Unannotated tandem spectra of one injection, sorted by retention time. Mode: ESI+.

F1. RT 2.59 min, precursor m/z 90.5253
{79.0146, 9097},
{79.0721, 1459},
{88.0252, 10000},
{88.0431, 2986}

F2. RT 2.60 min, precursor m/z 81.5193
{79.0168, 10000}

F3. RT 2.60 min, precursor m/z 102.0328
{79.0163, 10000},
{80.0128, 454},
{84.9583, 704},
{88.0235, 9312},
{89.0638, 425},
{90.9140, 293},
{91.0268, 2185},
{97.0282, 4927},
{100.0286, 1598}

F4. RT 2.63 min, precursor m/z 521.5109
{89.0581, 7088},
{123.0502, 5825},
{133.0852, 5922},
{161.0644, 5922},
{180.0381, 6212},
{210.0879, 5631},
{238.9574, 6115},
{253.1507, 6115},
{271.1051, 7184},
{353.0819, 7088},
{423.0952, 6018},
{498.4943, 10000},
{498.9899, 6991},
{503.2992, 8544},
{507.4920, 9317},
{508.0038, 6212},
{513.0491, 6018},
{519.1890, 6604}

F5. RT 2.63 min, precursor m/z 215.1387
{93.0709, 3022},
{126.1269, 2744},
{137.1005, 4419},
{141.0710, 2465},
{154.1209, 5859},
{155.1015, 2372},
{156.0972, 2094},
{162.9516, 2372},
{163.0837, 2233},
{168.0670, 2372},
{170.1037, 2744},
{172.1324, 5723},
{173.1332, 1721},
{176.0574, 3022},
{181.0516, 2000},
{187.1079, 1953},
{197.1408, 3022},
{215.1356, 10000}

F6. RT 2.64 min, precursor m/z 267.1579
{85.0990, 1089},
{98.9835, 967},
{147.1149, 914},
{162.9746, 914},
{167.0599, 931},
{172.0509, 1125},
{187.8847, 1107},
{193.0593, 949},
{200.0681, 984},
{201.1167, 1248},
{207.0930, 1195},
{233.0751, 1089},
{237.0816, 1143},
{249.1124, 2900},
{249.1382, 914},
{250.1171, 949},
{253.0876, 1002},
{267.1568, 10000}

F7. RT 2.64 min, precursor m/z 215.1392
{76.0400, 2230},
{95.0857, 2230},
{109.1022, 2612},
{114.0895, 2161},
{126.1292, 2264},
{137.0965, 5156},
{137.1442, 2091},
{138.0921, 2195},
{154.1206, 4146},
{172.1329, 10000},
{173.1376, 2927},
{174.9713, 2264},
{185.0827, 1881},
{187.1135, 1917},
{196.9361, 1917},
{198.1305, 1881},
{199.1093, 2300},
{215.1425, 6133}

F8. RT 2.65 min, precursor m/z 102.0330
{79.0180, 9106},
{80.0182, 1322},
{82.0204, 1428},
{84.9595, 1088},
{86.0231, 1322},
{88.0223, 10000},
{88.9512, 363},
{90.9197, 448},
{90.9785, 363},
{91.0051, 1365},
{91.0270, 1493},
{91.1058, 384},
{96.8703, 1300},
{97.0282, 5181},
{97.0702, 298},
{99.9919, 298},
{100.0316, 1556}

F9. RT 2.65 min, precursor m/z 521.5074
{140.0400, 3225},
{209.1448, 3879},
{211.1336, 3496},
{221.0772, 3225},
{235.0665, 3606},
{265.1462, 5737},
{276.1520, 3826},
{283.9586, 3989},
{285.0562, 3279},
{293.1401, 3333},
{416.9937, 3389},
{469.1036, 3333},
{480.4824, 3606},
{498.4920, 10000},
{499.0148, 4536},
{503.3036, 7378},
{507.4952, 7432},
{519.0126, 3279}

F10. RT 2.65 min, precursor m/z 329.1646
{160.9837, 2422},
{192.1230, 2180},
{198.1501, 2249},
{200.0062, 2318},
{202.0491, 2041},
{223.0821, 2354},
{228.1249, 2284},
{232.1026, 2214},
{250.0808, 2180},
{269.1362, 10000},
{270.1272, 2076},
{271.1482, 2976},
{287.0551, 2111},
{290.0713, 2249},
{298.1532, 2214},
{302.0974, 2145},
{320.0994, 5986},
{329.1678, 2388}

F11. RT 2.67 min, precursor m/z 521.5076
{215.1404, 5171},
{218.0224, 4832},
{229.9201, 4748},
{247.0485, 5171},
{265.1523, 5426},
{271.0858, 5426},
{321.1385, 4748},
{323.1872, 4832},
{324.1503, 6018},
{329.1103, 5679},
{341.3899, 4663},
{351.1256, 5087},
{373.0076, 4916},
{418.1612, 4916},
{485.2305, 6102},
{498.4971, 8817},
{503.2978, 10000},
{505.3078, 5171}

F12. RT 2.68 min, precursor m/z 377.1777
{104.0707, 3943},
{109.0607, 2971},
{137.0977, 3257},
{207.0502, 3142},
{235.0788, 3315},
{235.1032, 3372},
{251.0781, 3372},
{254.0765, 3772},
{265.0883, 3372},
{265.1420, 3887},
{288.2203, 3030},
{303.1155, 3142},
{329.1103, 4570},
{336.0898, 3887},
{343.1720, 3315},
{356.1105, 3086},
{361.3235, 3257},
{377.1761, 10000}

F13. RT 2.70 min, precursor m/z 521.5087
{136.0719, 6155},
{145.0560, 6155},
{230.0287, 5727},
{247.0829, 10000},
{251.1743, 7691},
{263.1209, 5299},
{271.1022, 9230},
{293.1368, 8122},
{309.1324, 5129},
{357.0688, 4871},
{396.1368, 5212},
{429.1472, 4788},
{481.0936, 6068},
{498.9836, 5471},
{499.4998, 6068},
{504.2867, 6241},
{508.4980, 6410},
{510.0025, 5299}

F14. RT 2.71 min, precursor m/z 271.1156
{102.9832, 1763},
{107.0870, 1129},
{145.1063, 1089},
{156.9988, 1188},
{159.0177, 1327},
{160.0508, 990},
{167.1011, 1109},
{187.0645, 950},
{190.0735, 1050},
{193.1230, 2119},
{208.0709, 1149},
{211.1337, 1089},
{224.1297, 1010},
{229.2144, 1030},
{249.1393, 1050},
{250.0951, 1030},
{255.1265, 1030},
{271.1177, 10000}

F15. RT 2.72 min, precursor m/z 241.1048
{83.0842, 1293},
{85.0623, 1361},
{99.0409, 1293},
{101.0595, 1247},
{111.0797, 1542},
{141.0570, 1542},
{148.9747, 1202},
{159.9703, 1270},
{163.0763, 1361},
{164.0690, 1383},
{196.0908, 1451},
{196.1494, 1497},
{201.0349, 1224},
{213.0611, 1202},
{218.0987, 1520},
{224.0642, 1247},
{225.1469, 2290},
{241.1031, 10000}

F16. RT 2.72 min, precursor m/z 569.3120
{181.0509, 2378},
{203.0575, 821},
{218.9931, 698},
{219.1198, 735},
{234.0881, 711},
{251.0970, 723},
{295.1506, 735},
{297.1027, 748},
{305.1110, 760},
{311.0900, 919},
{345.6724, 797},
{355.1984, 723},
{381.1501, 797},
{397.9649, 723},
{498.4683, 858},
{533.0299, 772},
{539.4681, 797},
{569.3123, 10000}

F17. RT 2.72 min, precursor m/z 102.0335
{79.0167, 10000},
{81.9470, 411},
{84.9540, 1541},
{88.0232, 6338},
{90.0734, 753},
{91.0260, 2089},
{97.0270, 3081},
{100.0291, 3013}

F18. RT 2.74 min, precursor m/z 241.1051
{81.0810, 1278},
{98.9895, 1081},
{109.0648, 2310},
{121.0978, 1376},
{126.1002, 1597},
{153.1328, 1425},
{161.0949, 1179},
{167.0600, 1327},
{181.0893, 1572},
{198.0213, 1499},
{199.0942, 1671},
{204.0627, 1327},
{208.0910, 1597},
{213.0437, 1179},
{216.9950, 1155},
{222.1261, 1720},
{223.0971, 1229},
{241.1070, 10000}

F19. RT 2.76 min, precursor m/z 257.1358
{89.0564, 1658},
{95.0883, 1403},
{103.0742, 1479},
{109.0877, 1608},
{130.0870, 1608},
{168.0312, 1709},
{179.0863, 1608},
{183.0847, 1454},
{187.0592, 1709},
{210.9661, 1608},
{226.0827, 1760},
{235.0704, 1709},
{239.1140, 1608},
{239.8077, 1735},
{241.0018, 1582},
{241.1502, 1531},
{246.0985, 1632},
{257.1375, 10000}

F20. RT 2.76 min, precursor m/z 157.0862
{83.0871, 4067},
{84.0913, 2281},
{97.9940, 1635},
{106.9943, 2319},
{111.0807, 8784},
{112.0847, 2357},
{116.0316, 2357},
{116.9810, 1711},
{125.0966, 1825},
{126.0958, 1825},
{134.0459, 3157},
{137.0441, 2129},
{139.0778, 3689},
{142.0027, 2510},
{143.0025, 2129},
{144.0677, 2281},
{147.0499, 1825},
{157.0885, 10000}

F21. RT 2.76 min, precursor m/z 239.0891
{81.0685, 1432},
{121.0628, 1155},
{125.0921, 1316},
{147.0547, 1616},
{156.9989, 1085},
{160.1239, 1571},
{163.0764, 1155},
{165.0852, 1178},
{181.0815, 1293},
{197.0754, 1848},
{198.0802, 1132},
{198.9523, 1178},
{199.0646, 1063},
{208.0911, 1293},
{213.0409, 993},
{231.0199, 947},
{231.0546, 1525},
{239.0885, 10000}

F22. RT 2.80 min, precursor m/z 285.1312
{124.1147, 993},
{133.0891, 1029},
{151.0394, 884},
{155.0277, 993},
{167.0447, 975},
{187.1055, 1029},
{191.1067, 903},
{214.0384, 1209},
{217.0772, 1246},
{224.1656, 1065},
{230.8627, 993},
{233.0695, 1011},
{237.0880, 1137},
{249.1520, 1300},
{255.0547, 1119},
{262.0531, 1011},
{266.9567, 1101},
{285.1308, 10000}

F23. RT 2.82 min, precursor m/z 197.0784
{77.0011, 5444},
{117.0370, 5444},
{125.0632, 3660},
{133.1029, 4019},
{137.0558, 5269},
{138.0455, 5981},
{139.0105, 5713},
{141.9354, 6431},
{152.0365, 4644},
{155.0302, 4285},
{156.1373, 3394},
{165.0443, 4910},
{167.0369, 6606},
{169.1579, 5356},
{178.0545, 4553},
{186.0725, 5894},
{188.0923, 5537},
{197.0772, 10000}

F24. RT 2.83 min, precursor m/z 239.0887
{105.0291, 771},
{113.0623, 709},
{123.0769, 693},
{137.1326, 709},
{157.9704, 709},
{160.1188, 913},
{165.9890, 709},
{177.1314, 961},
{179.1102, 882},
{181.0786, 977},
{183.0766, 677},
{194.1199, 740},
{194.9999, 882},
{199.0701, 961},
{207.0945, 756},
{218.0605, 945},
{233.0691, 819},
{239.0887, 10000}

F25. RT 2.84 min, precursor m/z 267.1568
{109.1022, 3267},
{137.0580, 4209},
{155.0623, 3516},
{179.1502, 2920},
{188.1194, 3665},
{191.1120, 3416},
{194.0672, 3267},
{215.0644, 2822},
{221.0655, 3020},
{221.1247, 3169},
{223.0703, 2871},
{233.1147, 3960},
{248.1257, 2822},
{249.1121, 4653},
{249.1424, 3911},
{251.0339, 3069},
{265.0804, 3416},
{267.1562, 10000}

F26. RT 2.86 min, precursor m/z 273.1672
{89.0563, 1250},
{111.0650, 1306},
{131.0830, 1082},
{131.1285, 970},
{135.1170, 1231},
{152.0633, 1231},
{156.1371, 952},
{163.0609, 1549},
{173.1307, 914},
{177.1154, 1288},
{212.1730, 1138},
{237.1734, 952},
{239.1240, 1100},
{251.0842, 933},
{254.0922, 933},
{264.1090, 1119},
{269.0578, 1381},
{273.1680, 10000}

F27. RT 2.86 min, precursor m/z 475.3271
{102.0582, 1572},
{133.0843, 1653},
{161.0569, 1708},
{180.0809, 1544},
{181.0524, 1735},
{219.0136, 1572},
{235.1291, 1572},
{238.0877, 1653},
{310.2003, 1572},
{327.1129, 1653},
{414.9924, 1626},
{420.1614, 1653},
{439.2487, 2168},
{441.1946, 1761},
{460.3258, 1653},
{472.2597, 1924},
{473.1987, 2141},
{475.3278, 10000}

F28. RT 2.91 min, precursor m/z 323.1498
{124.9874, 4710},
{155.0691, 5126},
{160.8903, 5457},
{181.0549, 7271},
{189.1280, 4546},
{190.9910, 4546},
{199.0588, 7851},
{201.8540, 5041},
{221.1276, 4465},
{222.1438, 5952},
{225.0274, 5870},
{254.9940, 4628},
{267.1115, 4959},
{282.0703, 9754},
{290.1560, 4710},
{305.0831, 4959},
{315.1695, 6282},
{323.1482, 10000}

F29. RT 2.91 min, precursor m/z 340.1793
{110.0605, 1089},
{131.0830, 984},
{139.0432, 1160},
{158.9951, 984},
{181.0549, 2162},
{182.0842, 1213},
{219.0785, 1072},
{227.1371, 949},
{286.0551, 1177},
{297.1369, 949},
{302.0733, 1160},
{317.0867, 1089},
{318.9968, 1055},
{321.1830, 1002},
{327.0986, 1160},
{338.1773, 1476},
{338.6667, 2338},
{340.1781, 10000}

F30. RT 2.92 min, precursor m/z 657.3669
{181.0482, 693},
{197.0005, 479},
{265.1388, 621},
{279.1434, 570},
{283.1076, 529},
{296.0232, 631},
{351.1757, 743},
{413.0572, 682},
{433.2220, 519},
{449.0552, 550},
{482.1813, 570},
{497.2029, 499},
{517.1441, 540},
{529.1683, 529},
{553.1860, 509},
{654.5716, 499},
{655.3046, 540},
{657.3637, 10000}

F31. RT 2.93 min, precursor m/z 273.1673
{114.0931, 2081},
{160.0358, 2454},
{195.0722, 2194},
{197.0536, 2081},
{200.0542, 2527},
{213.0583, 2045},
{214.9157, 2119},
{219.0289, 1970},
{221.0567, 1970},
{231.1560, 2788},
{232.1010, 2639},
{233.7655, 1934},
{254.0829, 2119},
{257.1566, 2081},
{260.0867, 2305},
{262.0659, 2676},
{263.0753, 2081},
{273.1641, 10000}

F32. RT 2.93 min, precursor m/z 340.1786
{105.0679, 1522},
{127.0720, 1456},
{167.0756, 1348},
{167.0960, 1456},
{181.0521, 3564},
{195.0556, 1870},
{201.0011, 1305},
{229.0759, 1392},
{252.1515, 2043},
{252.9833, 1414},
{263.0882, 1587},
{278.2397, 1348},
{283.1612, 1414},
{304.1940, 1392},
{328.0389, 1543},
{338.1729, 2761},
{338.6622, 1740},
{340.1809, 10000}

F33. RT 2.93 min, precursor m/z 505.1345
{123.0703, 1252},
{133.1026, 1076},
{174.1300, 1545},
{181.0457, 1096},
{191.1423, 1937},
{201.0886, 1174},
{209.1542, 1937},
{209.1777, 1428},
{235.1429, 1331},
{263.1245, 1194},
{267.1541, 2015},
{315.1520, 1116},
{339.0370, 1155},
{354.1378, 1428},
{366.0868, 1566},
{503.1956, 1761},
{503.2752, 1096},
{505.1334, 10000}

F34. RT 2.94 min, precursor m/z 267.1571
{100.0516, 449},
{107.0869, 482},
{121.0387, 449},
{151.0784, 474},
{170.0078, 555},
{171.1021, 531},
{187.0714, 711},
{187.1625, 580},
{195.0193, 466},
{205.0817, 457},
{219.0284, 466},
{226.1154, 482},
{248.1319, 490},
{249.1099, 3137},
{249.1467, 907},
{250.1180, 629},
{250.1489, 801},
{267.1567, 10000}

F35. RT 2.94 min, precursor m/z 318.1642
{89.0609, 1470},
{102.0663, 728},
{124.0807, 988},
{133.0825, 839},
{150.0674, 950},
{155.0961, 1000},
{157.0612, 741},
{177.1190, 704},
{197.1233, 778},
{202.0633, 778},
{234.0272, 753},
{271.1284, 778},
{275.0783, 716},
{284.1700, 839},
{307.0643, 790},
{308.6916, 815},
{313.2011, 876},
{318.1638, 10000}

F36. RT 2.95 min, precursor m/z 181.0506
{107.0683, 925},
{109.0669, 1476},
{121.0233, 925},
{130.9987, 1212},
{140.0565, 1740},
{141.0593, 1278},
{145.1015, 1322},
{153.0551, 1146},
{155.0747, 1564},
{156.9939, 991},
{157.0387, 1300},
{159.9765, 1013},
{160.0407, 1366},
{161.0949, 1476},
{163.1093, 1079},
{171.0604, 1256},
{171.0891, 1212},
{181.0498, 10000}

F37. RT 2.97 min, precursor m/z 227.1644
{95.0805, 6646},
{109.1040, 5359},
{119.9486, 4288},
{123.0818, 4429},
{125.0209, 4214},
{127.1113, 5645},
{143.1114, 4288},
{145.9538, 4429},
{149.0992, 4359},
{150.1308, 5430},
{151.1128, 6216},
{191.1450, 7001},
{194.0811, 5215},
{196.0602, 4288},
{198.0801, 4644},
{209.1621, 10000},
{219.0962, 4288},
{227.1658, 7787}

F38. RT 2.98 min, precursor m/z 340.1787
{79.0579, 943},
{102.0703, 1071},
{145.0631, 900},
{171.0943, 872},
{189.1417, 928},
{199.1291, 957},
{201.0462, 872},
{207.0989, 872},
{208.1111, 914},
{217.0742, 872},
{221.1395, 1658},
{233.1330, 1014},
{255.1403, 886},
{263.0785, 857},
{282.1272, 972},
{295.2259, 1057},
{315.0954, 872},
{340.1770, 10000}

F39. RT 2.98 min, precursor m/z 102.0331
{79.0167, 10000},
{84.9577, 922},
{87.9928, 1349},
{88.0226, 9507},
{88.0488, 922},
{88.0899, 427},
{90.9160, 270},
{97.0294, 8877},
{100.0338, 1528},
{102.0342, 1304}

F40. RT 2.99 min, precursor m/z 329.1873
{89.0575, 7556},
{91.0565, 5112},
{115.0411, 4607},
{133.0885, 5184},
{144.0742, 5757},
{166.0901, 8565},
{175.1028, 5684},
{177.1191, 4750},
{189.1364, 4677},
{210.1211, 10000},
{243.0887, 4893},
{268.0374, 4966},
{277.1321, 6984},
{283.1193, 6188},
{286.0453, 4607},
{295.1986, 5252},
{307.0785, 4750},
{311.1127, 4966}

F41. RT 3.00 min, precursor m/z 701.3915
{181.0492, 873},
{209.1576, 873},
{284.1936, 986},
{321.1797, 887},
{341.1915, 789},
{344.0612, 803},
{368.1880, 930},
{381.1775, 1042},
{389.1243, 789},
{395.2067, 1085},
{433.2511, 873},
{465.1340, 859},
{510.5377, 845},
{558.2106, 916},
{573.0966, 873},
{698.3795, 1254},
{699.3808, 1592},
{701.3924, 10000}

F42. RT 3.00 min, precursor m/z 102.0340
{79.0167, 8135},
{84.9624, 1373},
{88.0230, 10000},
{91.0249, 2446},
{97.0285, 1481},
{100.0329, 1266}

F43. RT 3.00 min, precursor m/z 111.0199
{79.0191, 6377},
{87.0006, 3701},
{87.1027, 2047},
{88.0040, 4802},
{88.0183, 4568},
{90.0093, 9292},
{91.0084, 5195},
{97.0088, 5825},
{97.0282, 4253},
{98.9684, 4646},
{99.0164, 5669},
{99.8706, 1575},
{100.0110, 4802},
{100.0318, 10000},
{101.0075, 4646},
{102.0322, 4016},
{104.0200, 4253},
{109.0212, 5591}

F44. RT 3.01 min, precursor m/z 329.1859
{107.0848, 5815},
{122.0634, 5737},
{144.0767, 10000},
{153.0565, 5894},
{166.0918, 5967},
{181.0480, 9146},
{188.1009, 5195},
{209.1287, 5117},
{228.0499, 6436},
{229.0763, 5117},
{259.0437, 5117},
{268.0535, 5737},
{273.1409, 5347},
{277.0380, 6123},
{292.1087, 5347},
{295.1354, 6514},
{311.0002, 5503},
{321.6934, 5815}

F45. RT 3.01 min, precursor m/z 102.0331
{79.0170, 6270},
{82.0173, 1014},
{88.0222, 10000},
{88.1198, 344},
{89.0188, 1250},
{89.0338, 217},
{89.0977, 634},
{91.0052, 290},
{91.0284, 1467},
{96.0240, 489},
{97.0055, 1123},
{97.0269, 3442},
{100.0079, 1069},
{100.0337, 1160}

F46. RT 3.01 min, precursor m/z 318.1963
{89.0593, 7598},
{133.0860, 10000},
{155.1062, 5850},
{159.0980, 3049},
{161.0949, 3350},
{177.1120, 3401},
{181.0482, 7100},
{201.0688, 3250},
{213.0728, 3450},
{221.1425, 3049},
{224.1715, 3250},
{252.0156, 3601},
{268.0992, 3301},
{286.1529, 3201},
{293.0668, 3101},
{293.0925, 3250},
{301.0711, 3701},
{301.1490, 5801}

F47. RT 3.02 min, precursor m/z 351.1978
{89.0629, 9144},
{123.1211, 5622},
{143.1042, 8573},
{144.0809, 6667},
{166.0878, 5999},
{173.0813, 6285},
{173.1046, 6570},
{188.1036, 9144},
{217.1006, 5714},
{250.1550, 5907},
{254.0956, 6570},
{254.1368, 7145},
{258.1085, 6855},
{282.0972, 5907},
{291.1502, 5810},
{326.0989, 6570},
{349.1296, 8858},
{349.1949, 10000}

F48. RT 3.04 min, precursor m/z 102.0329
{79.0179, 10000},
{80.0182, 4775},
{87.8789, 1742},
{88.0222, 7246},
{88.0394, 1573},
{90.9026, 955},
{91.0298, 3203},
{97.0264, 3315},
{100.0317, 3428}

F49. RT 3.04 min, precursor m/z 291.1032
{86.0988, 8383},
{121.0999, 9263},
{123.0415, 7646},
{137.0990, 10000},
{144.9768, 7206},
{171.0292, 7354},
{179.1474, 7502},
{199.1150, 9119},
{206.1490, 9263},
{229.1149, 9856},
{231.1014, 7502},
{243.1537, 7354},
{245.1158, 7942},
{245.1408, 8086},
{249.0921, 7502},
{270.1068, 9856},
{281.1151, 9560},
{282.0937, 9416}

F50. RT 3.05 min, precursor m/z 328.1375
{95.0843, 1329},
{110.0230, 1611},
{119.0826, 1355},
{135.0754, 1432},
{137.0574, 3223},
{163.0724, 1560},
{185.0827, 1406},
{225.1050, 1381},
{233.1177, 1560},
{236.1209, 1663},
{252.9768, 1381},
{268.0469, 1586},
{277.0457, 1509},
{286.2773, 1483},
{297.0820, 1586},
{310.0789, 1509},
{310.1550, 1483},
{328.1367, 10000}

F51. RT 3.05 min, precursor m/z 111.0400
{78.9995, 4695},
{79.0137, 7988},
{87.0024, 8413},
{88.0095, 2622},
{91.0084, 10000},
{97.0094, 3962},
{97.0290, 4084},
{97.0447, 3354},
{98.0051, 4146},
{98.9637, 1097},
{100.0317, 4329},
{100.0875, 1464},
{109.0128, 4634},
{111.0419, 2805}

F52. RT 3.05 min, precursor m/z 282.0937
{96.0454, 7440},
{98.9756, 8081},
{99.0409, 8592},
{121.0211, 8978},
{143.1161, 7951},
{153.0884, 7565},
{191.0432, 7440},
{193.0081, 8081},
{201.0625, 7951},
{210.0621, 8081},
{228.0588, 7565},
{251.1663, 9103},
{252.0824, 9744},
{261.1805, 8337},
{262.1016, 8081},
{265.2585, 7695},
{274.7153, 8081},
{282.0895, 10000}

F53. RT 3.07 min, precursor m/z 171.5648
{97.1005, 1315},
{125.0342, 1027},
{130.0070, 2844},
{131.0016, 1984},
{132.0035, 1099},
{146.0380, 741},
{146.0548, 908},
{149.0120, 1852},
{152.0610, 920},
{154.1195, 741},
{155.0632, 1266},
{158.0380, 765},
{160.0552, 4026},
{160.1214, 765},
{160.8727, 944},
{161.0596, 705},
{169.0625, 10000},
{170.0610, 693}

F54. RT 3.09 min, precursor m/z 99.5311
{79.0172, 10000},
{82.0173, 7607},
{88.9977, 9297}

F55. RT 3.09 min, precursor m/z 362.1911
{124.0813, 1902},
{133.0867, 2253},
{154.0602, 1478},
{155.0896, 3381},
{155.1069, 1455},
{156.0776, 1432},
{164.1123, 1666},
{177.1132, 3098},
{199.1263, 1549},
{221.1424, 1948},
{235.0788, 1666},
{310.0989, 1572},
{319.0751, 1455},
{334.0315, 1455},
{337.0682, 1643},
{343.1756, 1549},
{355.2397, 1455},
{362.1931, 10000}

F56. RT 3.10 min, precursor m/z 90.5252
{79.0172, 7544},
{88.0233, 10000},
{88.8836, 625}

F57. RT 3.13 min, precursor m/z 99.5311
{79.0239, 6963},
{88.0013, 9619},
{88.0270, 10000},
{97.0125, 7720},
{97.0271, 8354}

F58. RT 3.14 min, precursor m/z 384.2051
{80.0522, 850},
{111.0399, 789},
{133.0841, 1323},
{144.0772, 789},
{147.0812, 825},
{155.0997, 1044},
{168.0827, 898},
{199.1257, 2330},
{229.0608, 777},
{265.1646, 898},
{285.1404, 898},
{307.1132, 1371},
{310.0935, 1007},
{373.0997, 801},
{373.2189, 837},
{373.7169, 1153},
{382.2123, 971},
{384.2046, 10000}

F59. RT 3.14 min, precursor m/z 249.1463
{107.0704, 996},
{129.0223, 1074},
{135.1171, 1230},
{136.9951, 1133},
{145.9273, 1016},
{157.0537, 1035},
{174.1037, 1230},
{187.0673, 1484},
{190.0872, 1309},
{190.1338, 1055},
{191.1038, 1016},
{195.0972, 1152},
{197.0032, 1328},
{216.0930, 1367},
{224.0434, 1113},
{227.0532, 1113},
{240.1282, 1016},
{249.1457, 10000}

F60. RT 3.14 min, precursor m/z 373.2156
{109.1019, 1824},
{119.0831, 1888},
{120.0851, 2424},
{124.0835, 2039},
{133.0990, 2554},
{135.1149, 2917},
{165.1627, 1824},
{167.0754, 1931},
{175.1481, 4185},
{177.0905, 2017},
{177.1106, 1824},
{188.1031, 2725},
{191.1466, 2231},
{193.1574, 4893},
{210.1189, 2705},
{210.1430, 1696},
{211.1692, 10000},
{212.1724, 2791}

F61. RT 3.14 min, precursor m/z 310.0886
{100.0457, 2983},
{101.0635, 2896},
{111.1217, 2632},
{113.1343, 2456},
{155.1132, 3420},
{181.0491, 3157},
{198.0521, 2720},
{216.1047, 3289},
{241.1130, 2764},
{255.0195, 2676},
{276.1501, 3333},
{282.0436, 2500},
{288.1595, 2544},
{293.1446, 10000},
{293.1793, 2456},
{294.1489, 2983},
{298.1224, 3027},
{308.1833, 2720}

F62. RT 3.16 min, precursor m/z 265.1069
{95.0863, 5131},
{109.1002, 4610},
{123.0416, 4956},
{135.1148, 4785},
{141.0523, 4610},
{163.1068, 5393},
{167.9951, 4260},
{173.0598, 8265},
{181.9823, 5131},
{185.0991, 4348},
{190.0653, 8002},
{205.0874, 8521},
{206.0948, 6785},
{217.0867, 4956},
{223.0763, 4785},
{223.0971, 4522},
{235.0941, 4435},
{249.1120, 10000}

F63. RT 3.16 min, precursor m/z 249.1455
{117.0370, 3726},
{136.0719, 2959},
{153.0695, 2754},
{162.0664, 3062},
{163.1500, 2705},
{167.0754, 3010},
{174.1405, 3062},
{191.0626, 3315},
{199.0702, 3113},
{204.0486, 3264},
{209.0884, 3521},
{214.0820, 3062},
{215.0674, 3418},
{216.0960, 3418},
{221.1277, 3062},
{231.1711, 3315},
{234.1856, 3315},
{249.1466, 10000}

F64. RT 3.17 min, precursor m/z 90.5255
{79.0169, 10000},
{79.0420, 2101},
{79.0774, 651},
{88.0003, 473},
{88.0238, 3994}

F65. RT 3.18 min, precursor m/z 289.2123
{98.0650, 482},
{155.1094, 459},
{170.1538, 10000},
{171.1572, 1482},
{172.1575, 704},
{177.0679, 474},
{179.0730, 526},
{201.0237, 489},
{209.0521, 430},
{211.0942, 1586},
{227.0596, 867},
{229.0066, 415},
{244.1448, 407},
{263.0844, 718},
{271.1809, 422},
{273.1180, 415},
{281.1754, 511},
{289.2126, 4697}

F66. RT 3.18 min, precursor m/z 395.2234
{89.0592, 5728},
{125.0988, 3188},
{141.9922, 3352},
{144.0773, 3677},
{166.0910, 10000},
{183.0550, 3242},
{188.1054, 3513},
{211.0989, 3352},
{230.0921, 3677},
{232.1283, 6216},
{249.1324, 3242},
{254.1352, 5947},
{263.0735, 3406},
{332.1464, 3242},
{339.1139, 3242},
{382.7137, 3677},
{393.1939, 6543},
{393.2341, 6758}

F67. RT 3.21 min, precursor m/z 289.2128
{97.0329, 1221},
{99.0409, 1263},
{129.0561, 1158},
{139.0056, 1158},
{157.0910, 1200},
{161.9471, 1411},
{170.1538, 9346},
{171.1555, 2252},
{181.1213, 1179},
{189.0403, 1242},
{209.1515, 1305},
{211.0951, 3389},
{212.0927, 1915},
{226.1302, 1453},
{246.2387, 1411},
{253.1381, 1200},
{262.0431, 1348},
{289.2098, 10000}

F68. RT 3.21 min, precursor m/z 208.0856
{84.9594, 6167},
{95.0823, 10000},
{97.0998, 5049},
{98.1043, 5327},
{102.9710, 5889},
{103.0538, 5703},
{107.0900, 5142},
{125.0965, 8784},
{166.9184, 4954},
{171.1031, 7759},
{185.0880, 6914},
{189.1095, 8877},
{190.1132, 5049},
{191.1056, 6260},
{191.1834, 5234},
{196.0851, 5605},
{199.1092, 5049},
{208.0881, 5889}

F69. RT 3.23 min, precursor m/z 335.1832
{101.0594, 938},
{123.0813, 991},
{125.1031, 1044},
{151.0955, 903},
{173.1019, 1044},
{183.0980, 1239},
{203.1058, 938},
{235.1244, 1044},
{241.1654, 885},
{249.1454, 885},
{251.1284, 1009},
{257.0798, 1027},
{277.0887, 956},
{290.0577, 885},
{299.1644, 1044},
{301.0744, 1416},
{315.1977, 1027},
{335.1824, 10000}

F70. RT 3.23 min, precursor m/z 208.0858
{105.0752, 6774},
{111.1216, 7744},
{121.0342, 5698},
{121.0671, 6451},
{131.9549, 5591},
{133.1010, 6451},
{141.0428, 6558},
{143.9978, 6128},
{149.1301, 6988},
{153.0909, 5915},
{167.0161, 10000},
{168.9533, 6021},
{169.0723, 7634},
{189.0431, 6451},
{189.1060, 6774},
{191.0624, 6451},
{191.1060, 6451},
{199.0447, 7524}

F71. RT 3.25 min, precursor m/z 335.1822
{84.0977, 1570},
{111.0462, 1505},
{116.0354, 1140},
{204.0400, 1183},
{207.1046, 1204},
{216.0931, 1183},
{227.0862, 1656},
{237.1124, 1204},
{283.1544, 1161},
{293.0824, 1377},
{315.1237, 1505},
{317.1688, 2301},
{318.6843, 1204},
{319.1783, 1268},
{333.1747, 2925},
{333.2041, 1226},
{333.2250, 1183},
{335.1797, 10000}

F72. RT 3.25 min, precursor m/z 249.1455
{105.0720, 2174},
{116.9423, 1740},
{136.0789, 2710},
{137.0954, 1840},
{170.0754, 2542},
{188.0758, 2207},
{195.0667, 1672},
{203.1115, 1672},
{206.0092, 2007},
{213.0919, 1705},
{217.1006, 1705},
{227.9448, 1740},
{228.0950, 1705},
{231.0955, 2576},
{232.1226, 1772},
{242.1153, 1705},
{247.2362, 1639},
{249.1479, 10000}

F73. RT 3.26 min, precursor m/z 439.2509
{89.0587, 4795},
{133.0872, 7754},
{135.0917, 3469},
{153.1156, 3418},
{165.0673, 3623},
{166.0891, 10000},
{177.1113, 9897},
{188.1042, 8062},
{210.1130, 7856},
{221.1372, 3726},
{232.1319, 5664},
{298.1672, 4082},
{317.6584, 4285},
{343.8027, 3367},
{362.7284, 4285},
{373.1152, 3418},
{437.2460, 8062},
{439.2508, 6890}

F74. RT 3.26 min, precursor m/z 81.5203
{79.0182, 10000},
{79.5126, 4822},
{79.8563, 1875}

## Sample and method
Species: Homo sapiens
MS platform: maXis
Material: phone surface swab
Time: 4 months after first collection (Time2)
Method: maXis Impact, ESI positive
Extract: ethanol-water (1:1)
Title: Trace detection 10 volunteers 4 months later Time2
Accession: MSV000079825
